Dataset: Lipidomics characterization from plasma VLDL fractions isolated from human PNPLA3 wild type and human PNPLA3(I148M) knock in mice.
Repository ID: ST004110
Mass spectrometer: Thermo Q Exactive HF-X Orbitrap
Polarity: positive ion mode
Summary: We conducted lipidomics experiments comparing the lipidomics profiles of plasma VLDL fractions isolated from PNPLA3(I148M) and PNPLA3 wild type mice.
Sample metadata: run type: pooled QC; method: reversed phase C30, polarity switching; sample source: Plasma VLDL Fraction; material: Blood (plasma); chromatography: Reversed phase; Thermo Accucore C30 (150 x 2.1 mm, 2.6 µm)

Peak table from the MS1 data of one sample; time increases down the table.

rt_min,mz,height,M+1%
15.62,717.668,4.3e5,-
15.62,952.279,3.8e5,-
15.62,744.698,3.6e5,-
15.62,905.762,3.2e5,-
15.62,226.440,3.1e5,-
15.62,906.749,3.0e5,-
15.62,908.748,2.5e5,-
15.63,1376.336,5.7e5,-
15.63,1396.394,5.0e5,-
15.63,226.951,2.8e5,-
15.64,523.451,3.3e5,-
15.64,1375.382,9.8e5,-
15.64,1000.904,3.8e5,-
15.64,226.688,2.4e5,-
15.65,214.244,9.6e5,-
15.65,900.338,9.0e5,-
15.65,951.284,8.4e5,-
15.65,901.326,5.2e5,-
15.65,1398.401,5.0e5,-
15.65,907.769,4.4e5,-
15.65,745.507,3.5e5,-
15.65,688.635,3.5e5,-
15.66,439.381,5.9e5,-
15.66,535.501,5.7e5,-
15.67,688.520,3.7e5,-
15.68,906.771,4.9e5,-
15.68,899.350,1.1e6,-
15.68,892.237,9.6e5,-
15.68,910.148,6.0e5,-
15.68,226.810,5.6e5,-
15.68,226.817,4.2e5,-
15.68,227.310,3.6e5,-
15.68,551.482,3.3e5,-
15.69,226.560,7.1e5,-
15.69,925.272,6.7e5,-
15.69,226.567,6.0e5,-
15.69,302.564,5.3e5,-
15.69,908.766,3.6e5,-
15.69,214.235,3.4e5,-
15.69,227.066,3.2e5,-
15.70,302.559,9.2e5,-
15.70,986.885,3.5e5,-
15.70,553.389,2.6e5,-
15.71,960.269,7.3e5,-
15.71,483.408,3.1e5,-
15.71,341.108,2.9e5,-
15.71,453.397,2.7e5,-
15.71,893.233,9.1e5,54
15.71,916.280,8.0e5,63
15.71,901.328,5.0e5,-
15.71,415.126,4.6e5,-
15.71,227.060,4.5e5,-
15.71,541.448,3.3e5,-
15.71,493.473,3.3e5,-
15.72,227.316,3.4e5,-
15.72,708.513,2.6e5,-
15.73,906.122,8.4e5,-
15.73,912.204,4.1e5,-
15.73,1200.368,3.4e5,-
15.73,302.305,3.4e5,-
15.74,227.070,7.8e5,-
15.74,439.381,4.4e5,-
15.74,549.537,3.6e5,-
15.74,952.279,3.0e5,-
15.75,527.434,4.0e5,-
15.75,977.285,6.3e5,-
15.75,1201.377,5.4e5,-
15.75,370.354,3.8e5,-
15.75,716.549,3.4e5,-
15.75,241.050,3.3e5,-
15.75,477.478,2.9e5,-
15.76,214.241,1.0e6,-
15.76,889.228,5.1e5,67
15.76,721.581,2.7e5,-
15.77,989.297,7.3e5,60
15.77,623.501,4.0e5,-
15.77,700.669,3.5e5,-
15.77,554.175,3.1e5,-
15.77,732.544,2.8e5,-
15.77,211.092,2.0e5,-
15.77,310.235,1.9e5,-
15.78,564.446,5.8e5,-
15.78,835.667,5.1e5,-
15.78,558.488,5.0e5,-
15.78,1202.371,4.6e5,-
15.78,521.504,3.8e5,-
15.78,692.613,3.3e5,-
15.78,913.210,3.0e5,-
15.78,445.119,2.6e5,-
15.78,425.214,2.5e5,-
15.79,360.180,4.2e5,-
15.79,539.446,3.7e5,-
15.79,565.566,2.1e5,-
15.79,1205.314,9.7e5,-
15.79,768.680,4.5e5,-
15.79,746.562,3.4e5,-
15.80,1204.310,7.8e5,-
15.80,691.611,5.7e5,-
15.80,214.237,3.7e5,-
15.80,836.668,3.0e5,-
